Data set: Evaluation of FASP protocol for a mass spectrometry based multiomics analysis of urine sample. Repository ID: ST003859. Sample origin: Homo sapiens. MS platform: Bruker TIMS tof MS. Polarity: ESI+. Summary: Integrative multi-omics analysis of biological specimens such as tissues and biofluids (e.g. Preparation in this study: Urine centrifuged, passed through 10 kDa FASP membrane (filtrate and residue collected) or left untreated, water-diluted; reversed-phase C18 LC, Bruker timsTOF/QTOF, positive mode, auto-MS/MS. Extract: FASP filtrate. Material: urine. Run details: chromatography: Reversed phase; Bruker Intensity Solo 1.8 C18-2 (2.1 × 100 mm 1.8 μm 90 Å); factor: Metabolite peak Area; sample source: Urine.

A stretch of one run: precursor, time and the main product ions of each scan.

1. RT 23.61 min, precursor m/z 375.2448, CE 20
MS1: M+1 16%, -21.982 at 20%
strong (>30%): 375.2466
medium (5-30%): 72.9360 129.0122 249.1052
weak (<5%): 79.0788 178.8159 183.1461 190.9183 207.9430 217.1262 229.8888 320.9682 326.3349 340.4101 349.6677 354.8003

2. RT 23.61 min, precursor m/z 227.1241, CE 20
strong (>30%): 46.0654 81.0294
medium (5-30%): 55.0809 112.9621 123.8974 135.9328 183.1674

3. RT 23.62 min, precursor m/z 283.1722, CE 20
strong (>30%): 45.0331 57.0696 83.0849
medium (5-30%): 43.0187 43.0537 44.0147 55.0533 55.0588 131.0680 172.8600 177.0218 242.2467
weak (<5%): 46.7614 64.9878 75.8613 76.3000 78.9601 80.6548

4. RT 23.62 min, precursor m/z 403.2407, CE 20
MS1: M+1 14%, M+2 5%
strong (>30%): 164.9185 403.2386
medium (5-30%): 49.0126 69.9680 72.9976 98.9947 123.0208 162.1049 171.0828 218.8341 229.2839 244.9405 321.0245 321.2442 356.7391 365.9049 370.8279 391.2718

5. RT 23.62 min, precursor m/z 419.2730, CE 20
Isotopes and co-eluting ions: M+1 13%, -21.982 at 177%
strong (>30%): 150.0220 236.9148 295.8857 301.8710 419.2731
medium (5-30%): 133.0167 217.0475 221.8250 239.1648 333.2019 353.9718 387.8996 408.6500

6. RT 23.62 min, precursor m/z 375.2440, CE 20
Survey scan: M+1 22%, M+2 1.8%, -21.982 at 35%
strong (>30%): 375.2438
medium (5-30%): 87.0449 104.9493 268.8719 298.9095 313.9643
weak (<5%): 83.0665 198.9361 253.9711 274.0766 280.8546 326.9001

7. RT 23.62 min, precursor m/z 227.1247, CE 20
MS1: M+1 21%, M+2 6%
strong (>30%): 45.0325 197.0524
medium (5-30%): 81.0647 83.8937 139.9458 163.1150 193.8876

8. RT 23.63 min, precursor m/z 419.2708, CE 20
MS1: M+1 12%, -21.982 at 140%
strong (>30%): 360.2122 419.2705
medium (5-30%): 73.9001 102.9365 115.1054 215.8733 260.1576 306.9553 400.1447

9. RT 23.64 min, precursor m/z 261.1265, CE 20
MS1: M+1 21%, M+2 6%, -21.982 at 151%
strong (>30%): 131.9816 141.9577 261.1259
medium (5-30%): 55.9342 71.9500 111.9005 116.9744 117.0766 159.1012 204.8541

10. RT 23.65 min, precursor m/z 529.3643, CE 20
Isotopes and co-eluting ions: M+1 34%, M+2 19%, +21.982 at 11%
strong (>30%): 85.1015 119.0460 291.2316 315.1722 317.7986 418.2253
medium (5-30%): 71.0793 82.8733 90.0160 99.0448 232.9828 235.0506 253.0102 254.7382 289.8040 341.7686 364.3612 468.9077

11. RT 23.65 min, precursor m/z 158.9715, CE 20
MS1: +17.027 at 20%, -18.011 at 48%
strong (>30%): 55.9334 56.9410 72.0848
medium (5-30%): 46.0078

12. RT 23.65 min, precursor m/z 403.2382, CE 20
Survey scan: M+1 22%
strong (>30%): 263.9080 280.0084
medium (5-30%): 62.0840 93.0807 214.8902 222.7623 283.3334 296.1367 343.8026 368.3864

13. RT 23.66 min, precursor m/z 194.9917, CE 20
strong (>30%): 45.0331
medium (5-30%): 50.9437 61.6562 70.5028 71.3632 124.3072 149.1281 154.6719 157.1032 164.9795 166.5251 187.8555

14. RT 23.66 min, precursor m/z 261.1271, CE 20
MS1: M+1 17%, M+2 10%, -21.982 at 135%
strong (>30%): 59.0469 131.9743 166.0484 231.0526 261.1238
medium (5-30%): 112.1001 157.0579 178.9041 198.9228 216.7790 231.9715 247.8665

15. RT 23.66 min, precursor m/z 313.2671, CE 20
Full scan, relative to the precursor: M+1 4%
strong (>30%): 57.0329 61.0394 73.0260 150.9337 170.0833 272.9042 292.0907
medium (5-30%): 55.9687 83.0179 89.9593 117.0136 126.9071 126.9957 131.9890 155.9882 175.8230 293.7614 294.0793

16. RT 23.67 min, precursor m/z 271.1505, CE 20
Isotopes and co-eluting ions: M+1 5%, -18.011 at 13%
strong (>30%): 141.0861 150.9338 192.9716 193.0002 210.8751 227.8563 254.2435
medium (5-30%): 94.9215 121.8902 122.1124 148.0513 196.1483 261.0786

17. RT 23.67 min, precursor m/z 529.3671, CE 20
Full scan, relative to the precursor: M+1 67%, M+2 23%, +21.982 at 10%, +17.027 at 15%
strong (>30%): 133.0852 210.1203
medium (5-30%): 68.0980 195.0931 263.7060 300.9543 305.0692 316.9542 334.3448 347.8478 416.1988 417.4888 421.4546 478.2505 507.4171

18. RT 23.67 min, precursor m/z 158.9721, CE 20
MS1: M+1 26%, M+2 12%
strong (>30%): 43.1290 58.6456 61.6760 99.6338 105.9045

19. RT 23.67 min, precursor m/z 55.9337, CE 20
strong (>30%): 55.9322
medium (5-30%): 43.1888 51.0604

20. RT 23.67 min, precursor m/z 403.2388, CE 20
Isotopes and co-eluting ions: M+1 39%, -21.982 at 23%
strong (>30%): 125.9366 266.1803 305.8491 403.2413
medium (5-30%): 175.9356 222.8384 272.0197 315.1268 387.8656

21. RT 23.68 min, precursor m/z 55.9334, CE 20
strong (>30%): 55.9333
medium (5-30%): 47.1146 50.5954

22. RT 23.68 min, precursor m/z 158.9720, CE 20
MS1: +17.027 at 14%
strong (>30%): 43.0279 56.9397
medium (5-30%): 53.0562 57.0106

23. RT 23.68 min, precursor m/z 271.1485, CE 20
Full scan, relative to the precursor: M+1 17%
strong (>30%): 41.0380 53.9403 67.0525 79.0526 151.9320 180.9833
medium (5-30%): 185.7932 239.1502 247.2063

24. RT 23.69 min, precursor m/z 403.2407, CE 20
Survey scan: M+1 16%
strong (>30%): 139.0343 403.2382
medium (5-30%): 49.9791 64.0511 123.1289 203.1301 364.0552 392.1117 392.2579

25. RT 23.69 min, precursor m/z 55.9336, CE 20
strong (>30%): 55.9342 55.9498

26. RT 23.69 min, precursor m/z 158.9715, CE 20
strong (>30%): 55.9325 56.9428 70.9550
medium (5-30%): 83.0207 106.0598 132.9379

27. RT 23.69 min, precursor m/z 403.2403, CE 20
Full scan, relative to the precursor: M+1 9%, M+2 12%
strong (>30%): 403.2421
medium (5-30%): 73.0298 215.1529 220.9831 230.8143 239.0968 324.8771

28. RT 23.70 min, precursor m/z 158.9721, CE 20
strong (>30%): 56.9421
medium (5-30%): 40.2374 54.8945 60.7218 67.3530 72.9369 110.5743 118.3076 118.8793 119.6242 123.7435 127.1268 132.9419 150.1393 152.0559 156.0353

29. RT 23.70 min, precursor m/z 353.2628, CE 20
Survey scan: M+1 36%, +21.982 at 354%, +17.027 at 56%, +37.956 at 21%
strong (>30%): 57.0746 158.9685 165.0894 187.1448
medium (5-30%): 49.0236 62.0840 119.0830 202.9305 211.7956 228.0527 353.2598

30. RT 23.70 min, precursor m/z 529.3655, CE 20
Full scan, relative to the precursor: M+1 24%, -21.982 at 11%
strong (>30%): 147.0757 221.8572 315.1797 411.0967 421.7968
medium (5-30%): 40.0621 60.0915 106.9454 127.0204 186.1361 285.0079 295.9015 309.1400 349.2328 417.4053 418.9030

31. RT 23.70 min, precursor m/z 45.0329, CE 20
strong (>30%): 44.9860

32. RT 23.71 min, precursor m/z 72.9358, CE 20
strong (>30%): 44.4519 55.9333

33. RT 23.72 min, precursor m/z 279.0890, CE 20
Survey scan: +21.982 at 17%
strong (>30%): 56.9420 59.0493 82.0624 114.9837 135.9424 158.9713 172.8592
medium (5-30%): 72.9354 100.9400 116.9732 125.9582 130.9744 144.9544 159.9742 174.0352 177.9829 190.9720 204.9908

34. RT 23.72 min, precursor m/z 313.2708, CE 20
strong (>30%): 46.0651 57.0352 67.0517 127.1446 167.9361 221.2209 252.8481
medium (5-30%): 49.0324 50.9639 131.0086 151.0942

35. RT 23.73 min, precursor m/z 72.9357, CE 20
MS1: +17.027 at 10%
strong (>30%): 45.0417 55.9347
medium (5-30%): 41.0520 41.7671 45.8704 49.6330 50.3799 52.4353 64.3735

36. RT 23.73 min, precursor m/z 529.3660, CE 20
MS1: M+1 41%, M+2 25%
strong (>30%): 57.0685 220.9142 357.8507 424.8080
medium (5-30%): 70.0022 106.0922 133.9945 214.0799 266.7366 285.0079 331.9923 347.0041 348.4285

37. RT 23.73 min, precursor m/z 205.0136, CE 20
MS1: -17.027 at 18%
strong (>30%): 44.0221 55.9322 58.9927
medium (5-30%): 52.9567 62.9414 125.0899 126.0904 188.0753

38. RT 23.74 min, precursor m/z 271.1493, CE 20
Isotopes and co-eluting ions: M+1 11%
strong (>30%): 45.0324 92.9001 134.9177 141.0820 150.9146 177.9109 194.9114 210.9392
medium (5-30%): 76.0366 119.9304 120.1508 133.8627 156.0157 246.7345 264.7919

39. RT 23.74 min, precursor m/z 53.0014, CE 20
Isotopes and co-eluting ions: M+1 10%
strong (>30%): 47.4604 53.0007

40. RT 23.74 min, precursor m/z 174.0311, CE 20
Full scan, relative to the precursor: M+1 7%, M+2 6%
strong (>30%): 41.0370 143.0477
medium (5-30%): 57.0106 96.0735 158.8911

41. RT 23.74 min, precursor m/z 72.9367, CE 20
strong (>30%): 55.9330 72.9362
medium (5-30%): 43.2281

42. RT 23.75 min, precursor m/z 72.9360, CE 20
strong (>30%): 55.9335
medium (5-30%): 42.9907 49.0677 49.1029 64.8890

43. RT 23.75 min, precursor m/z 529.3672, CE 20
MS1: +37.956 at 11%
strong (>30%): 62.0157 133.0835 209.1146 280.8824 431.8924 440.9544 529.3621
medium (5-30%): 45.0396 57.9161 123.1533 313.2046 336.1981 345.4132 352.0405 361.3911 371.6698 384.2832 390.4018

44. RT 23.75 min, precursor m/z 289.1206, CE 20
strong (>30%): 43.0539 102.9473 128.9635 182.9955 231.8763 289.1213
medium (5-30%): 54.5689 60.9511 148.8767 150.4669 166.9462 182.1266 190.0353 198.9162 202.8434 224.7513 241.8607 265.6494

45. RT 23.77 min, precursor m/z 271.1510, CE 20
strong (>30%): 57.9351 166.0910 254.2422
medium (5-30%): 56.0181 158.1728 214.9086 269.0416

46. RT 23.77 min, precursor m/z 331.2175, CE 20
strong (>30%): 43.0586 53.0390 57.0695 130.9772 183.9084 331.2184
medium (5-30%): 42.6893 43.0170 49.5621 55.9336 59.0491 73.6935 77.9438 87.4166 104.5148 168.9202 177.1255 210.9679

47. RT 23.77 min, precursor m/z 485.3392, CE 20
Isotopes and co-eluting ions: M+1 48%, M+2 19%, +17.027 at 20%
strong (>30%): 45.0334 133.0836 136.0798 147.0781 291.2340 315.1729
medium (5-30%): 54.0661 105.0264 134.8940 174.1537 195.2512 203.8520 210.1174 284.7585 316.8733 335.2529 353.2329 367.2771

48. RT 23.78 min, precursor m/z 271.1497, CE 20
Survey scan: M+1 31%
strong (>30%): 45.0330 90.9021 91.0520 120.9512 120.9757 134.9051
medium (5-30%): 51.0604 55.9898 132.0071 139.0659

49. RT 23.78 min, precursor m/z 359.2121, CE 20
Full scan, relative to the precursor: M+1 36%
strong (>30%): 234.9180 341.2983 359.2153
medium (5-30%): 96.8824 114.0035 117.8977 184.1685 264.9326 275.0141

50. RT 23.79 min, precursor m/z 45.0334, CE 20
strong (>30%): 42.5611

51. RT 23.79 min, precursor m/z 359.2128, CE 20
strong (>30%): 61.0396 128.8948 317.8499 359.2097
medium (5-30%): 69.0481 70.9390 116.9439 134.8794 191.0703 215.7758 238.0771 270.8596

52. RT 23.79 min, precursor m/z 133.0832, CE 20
strong (>30%): 46.9743
medium (5-30%): 55.0529 62.2699 74.4660 75.5085 94.6614 111.6645

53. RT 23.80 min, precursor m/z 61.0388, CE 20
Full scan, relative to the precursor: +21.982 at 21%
strong (>30%): 44.0141

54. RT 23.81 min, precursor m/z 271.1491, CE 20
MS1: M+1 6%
strong (>30%): 57.0697 123.8802 132.9024 194.9917 199.1449 217.0062 254.2437
medium (5-30%): 57.0770 81.0024 113.9397 120.0234 138.8362 174.0062 242.8688

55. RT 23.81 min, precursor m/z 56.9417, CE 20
strong (>30%): 56.9415
medium (5-30%): 45.4042 54.8200

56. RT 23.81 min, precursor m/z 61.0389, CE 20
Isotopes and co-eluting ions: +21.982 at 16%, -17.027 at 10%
strong (>30%): 43.8899 58.3403

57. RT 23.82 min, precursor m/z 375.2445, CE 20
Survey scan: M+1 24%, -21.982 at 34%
strong (>30%): 375.2470
medium (5-30%): 73.0275 243.8835 317.9648
weak (<5%): 62.0543 146.1451 189.9856 225.9594 293.1798 298.9181 312.2929 333.3052

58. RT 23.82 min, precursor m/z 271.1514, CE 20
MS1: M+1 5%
strong (>30%): 45.0303 149.9932 168.9224 168.9474 187.9155 203.9345 254.2438 255.1899
medium (5-30%): 74.9332 230.1414 268.7735

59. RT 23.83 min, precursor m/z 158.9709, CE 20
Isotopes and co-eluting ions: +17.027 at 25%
strong (>30%): 43.0173 56.9406 56.9641

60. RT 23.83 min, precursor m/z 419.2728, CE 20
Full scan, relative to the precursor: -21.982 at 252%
strong (>30%): 43.0533 419.2723
medium (5-30%): 52.0105 186.1532 222.2512 277.3492 285.8578 304.9594 319.0169 328.8610 365.7812 395.0739 399.0137 407.7323 408.4213 416.6671
